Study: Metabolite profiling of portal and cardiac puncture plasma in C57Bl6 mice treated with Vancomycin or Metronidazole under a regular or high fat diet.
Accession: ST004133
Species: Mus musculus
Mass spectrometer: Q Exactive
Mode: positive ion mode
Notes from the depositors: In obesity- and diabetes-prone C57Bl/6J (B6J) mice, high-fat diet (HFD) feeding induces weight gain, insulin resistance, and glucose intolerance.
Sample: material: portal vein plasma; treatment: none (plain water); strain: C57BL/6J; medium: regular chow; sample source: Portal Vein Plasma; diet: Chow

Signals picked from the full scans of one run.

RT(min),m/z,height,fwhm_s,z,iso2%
1.67,666.613,7.0e5,3,1,-
1.67,578.255,3.6e5,4,1,-
1.67,567.346,2.8e5,3,-,-
1.67,614.239,2.6e5,2,-,-
1.67,175.147,2.2e5,3,-,-
1.67,305.245,2.0e5,2,-,-
1.67,149.132,1.9e5,3,-,-
1.68,383.364,9.3e5,2,1,-
1.68,620.359,7.9e5,4,1,-
1.68,453.164,5.2e5,1,-,-
1.68,569.305,4.9e5,2,-,-
1.68,397.380,4.7e5,2,1,-
1.68,542.373,2.3e5,2,-,-
1.68,483.232,2.2e5,2,-,-
1.68,250.986,2.0e5,4,-,-
1.68,502.241,5.6e5,4,1,-
1.68,720.446,2.7e5,2,-,-
1.68,444.292,2.5e5,4,-,-
1.68,607.347,2.3e5,3,-,-
1.68,147.116,2.2e5,2,-,-
1.68,109.101,2.0e5,5,-,-
1.68,299.146,2.0e5,2,-,-
1.69,467.258,2.1e6,3,1,-
1.69,418.276,8.5e5,7,-,-
1.69,161.132,3.2e5,3,-,-
1.69,135.116,2.8e5,3,-,-
1.69,243.209,2.1e5,2,-,-
1.69,283.261,1.9e5,7,-,-
1.69,391.281,1.2e6,2,1,-
1.69,432.292,6.2e5,4,-,-
1.69,373.271,5.2e5,3,1,-
1.69,516.350,5.2e5,6,-,-
1.69,354.261,4.1e5,3,-,-
1.69,540.319,3.0e5,2,-,-
1.69,121.100,2.2e5,2,-,-
1.69,574.354,1.9e5,4,-,-
1.70,353.245,7.0e5,2,1,-
1.70,606.344,6.2e5,3,-,-
1.70,320.204,5.9e5,6,-,-
1.70,546.361,5.3e5,4,1,-
1.70,453.244,4.0e5,3,-,-
1.70,529.334,2.3e5,2,-,-
1.70,263.199,1.9e5,2,-,-
1.70,389.266,3.1e6,2,1,-
1.70,371.255,2.0e6,2,1,-
1.70,317.193,1.9e6,4,1,-
1.70,334.220,1.5e6,5,-,-
1.70,634.447,4.4e5,4,-,-
1.70,478.202,2.9e5,2,-,-
1.70,419.281,2.8e5,1,-,-
1.70,430.276,2.7e5,4,-,-
1.71,499.323,2.0e6,4,1,-
1.71,539.316,7.4e5,4,-,-
1.71,345.261,3.5e5,3,-,-
1.71,327.251,2.7e5,1,-,-
1.71,413.250,2.7e6,3,1,-
1.71,439.227,7.8e5,3,1,-
1.71,404.260,5.1e5,6,-,-
1.71,86.096,5.0e5,3,-,-
1.71,578.313,2.2e5,2,-,-
1.72,448.323,1.3e6,4,1,-
1.72,277.126,8.4e5,5,-,-
1.72,345.224,6.2e5,6,-,-
1.72,348.235,4.8e5,6,-,-
1.72,450.293,4.5e5,3,-,-
1.72,678.399,3.7e5,2,1,-
1.72,592.328,3.4e5,3,-,-
1.72,432.302,3.3e5,3,-,-
1.72,672.269,2.9e5,2,-,-
1.72,463.227,2.4e5,3,-,-
1.72,416.260,2.3e5,4,-,-
1.72,474.303,3.1e6,4,1,-
1.72,458.271,2.5e6,3,1,-
1.72,331.209,6.6e5,6,-,-
1.72,606.417,4.9e5,3,-,-
1.72,303.178,3.2e5,5,-,-
1.72,335.223,3.0e5,4,-,-
1.72,483.292,2.6e5,3,-,-
1.72,479.259,2.4e5,3,-,-
1.72,306.189,1.1e6,4,-,-
1.72,441.245,4.5e5,5,-,-
1.72,478.231,3.5e5,2,-,-
1.72,418.173,3.2e5,4,-,-
1.72,130.084,2.3e5,2,-,-
1.72,563.260,2.1e5,1,-,-
1.72,453.280,2.0e5,5,-,-
1.73,385.219,2.2e6,3,1,-
1.73,417.282,2.0e6,6,-,-
1.73,511.285,1.8e6,3,1,-
1.73,431.297,1.8e6,5,-,-
1.73,650.639,7.7e5,3,-,-
1.73,671.266,7.7e5,3,-,-
1.73,541.274,3.6e5,3,-,-
1.73,115.832,2.9e5,3,-,-
1.73,476.215,2.8e5,3,-,-
1.73,209.152,2.4e5,3,-,-
1.73,487.287,2.4e5,3,-,-
1.73,439.264,2.0e5,3,-,-
1.73,650.369,1.9e5,2,-,-
1.73,465.243,1.7e6,5,1,-
1.73,361.239,8.4e5,4,-,-
1.73,331.245,7.4e5,4,-,-
1.73,451.227,6.9e5,4,-,-
1.73,498.273,6.1e5,4,-,-
1.73,313.235,6.1e5,5,-,-
1.73,390.245,4.9e5,4,-,-
1.73,630.612,4.9e5,3,-,-
1.73,388.266,4.6e5,4,-,-
1.73,129.090,4.5e5,7,-,-
1.73,415.179,4.5e5,7,-,-
1.73,211.108,3.6e5,3,-,-
1.73,388.157,3.5e5,5,-,-
1.73,376.230,2.8e5,4,-,-
1.73,632.627,2.8e5,2,-,-
1.74,371.204,1.2e6,3,1,-
1.74,430.240,7.5e5,3,-,-
1.74,399.271,7.4e5,5,-,-
1.74,425.212,4.4e5,4,-,-
1.74,101.059,3.1e5,5,-,-
1.74,317.230,2.6e6,5,1,-
1.74,299.219,1.4e6,4,-,-
1.74,273.215,3.7e5,4,-,-
1.74,651.642,3.3e5,3,-,-
1.74,315.131,3.2e5,6,-,-
1.74,203.090,2.7e5,5,-,-
1.74,255.063,2.5e5,2,-,-
1.75,256.189,2.6e6,3,-,-
1.75,497.269,2.4e6,3,-,-
1.75,648.624,1.6e6,4,1,-
1.75,622.608,1.1e6,3,-,-
1.75,437.212,9.1e5,6,-,-
1.75,411.234,6.9e5,5,-,-
1.75,397.219,6.6e5,4,-,-
1.75,413.214,3.9e5,8,-,-
1.75,411.196,3.8e5,3,-,-
1.75,657.250,3.5e5,3,-,-
1.75,597.266,3.1e5,3,-,-
1.75,402.246,2.1e5,3,-,-
1.75,100.075,2.1e5,23,-,-
1.75,267.170,2.1e6,3,-,-
1.75,420.293,1.8e6,3,1,-
1.75,385.255,1.2e6,4,1,-
1.75,425.250,7.3e5,6,1,-
1.75,636.624,3.9e5,3,1,-
1.75,305.172,3.7e5,6,-,-
1.75,103.800,3.5e5,5,-,-
1.75,243.194,3.0e5,4,-,-
1.75,415.265,2.9e5,3,-,-
1.75,631.616,2.9e5,2,-,-
1.75,706.431,2.7e5,1,-,-
1.75,325.235,2.4e5,2,-,-
1.75,170.117,2.2e5,3,-,-
1.75,265.102,2.1e5,2,-,-
1.76,375.199,2.5e6,3,1,-
1.76,406.277,2.1e6,3,1,-
1.76,346.220,2.0e6,4,1,-
1.76,371.240,1.9e6,3,-,-
1.76,389.287,1.3e6,3,1,-
1.76,389.250,1.3e6,5,1,-
1.76,246.168,7.0e5,5,-,-
1.76,156.137,5.9e5,3,-,-
1.76,178.085,5.2e5,3,-,-
1.76,374.251,5.1e5,5,-,-
1.76,238.178,4.8e5,3,-,-
1.76,620.592,3.9e5,2,-,-
1.76,383.203,3.7e5,2,-,-
1.76,604.598,3.7e5,2,-,-
1.76,455.261,3.6e5,2,-,-
1.76,448.184,3.6e5,3,-,-
1.76,195.137,3.6e5,4,-,-
1.76,279.111,3.2e5,3,-,-
1.76,397.181,2.6e5,2,-,-
1.76,218.137,1.9e6,6,-,-
1.76,371.276,1.2e6,3,1,-
1.76,462.275,8.9e5,3,-,-
1.76,217.142,5.5e5,3,-,-
1.76,242.174,4.8e5,3,-,-
1.76,357.188,4.4e5,3,-,-
1.76,253.178,4.1e5,4,-,-
1.76,265.178,3.0e5,9,-,-
1.76,215.163,2.7e5,3,-,-
1.76,300.223,2.6e5,2,-,-
1.76,334.256,2.3e5,2,-,-
1.76,153.127,1.9e5,2,-,-
1.76,432.189,3.2e6,3,1,-
1.76,378.209,2.2e6,3,1,-
1.76,483.253,2.1e6,4,-,-
1.76,392.261,1.1e6,3,1,-
1.76,375.235,1.0e6,3,-,-
1.76,423.196,8.3e5,4,-,-
1.76,327.214,8.1e5,6,-,-
1.76,203.127,7.4e5,4,-,-
1.76,157.121,5.5e5,4,-,-
1.76,623.611,5.4e5,3,-,-
1.76,139.111,5.0e5,4,-,-
1.76,284.184,3.2e5,8,-,-
1.76,339.213,2.8e5,3,-,-
1.76,287.220,2.6e5,4,-,-
1.76,269.209,2.6e5,2,-,-
1.76,311.219,2.6e5,1,-,-
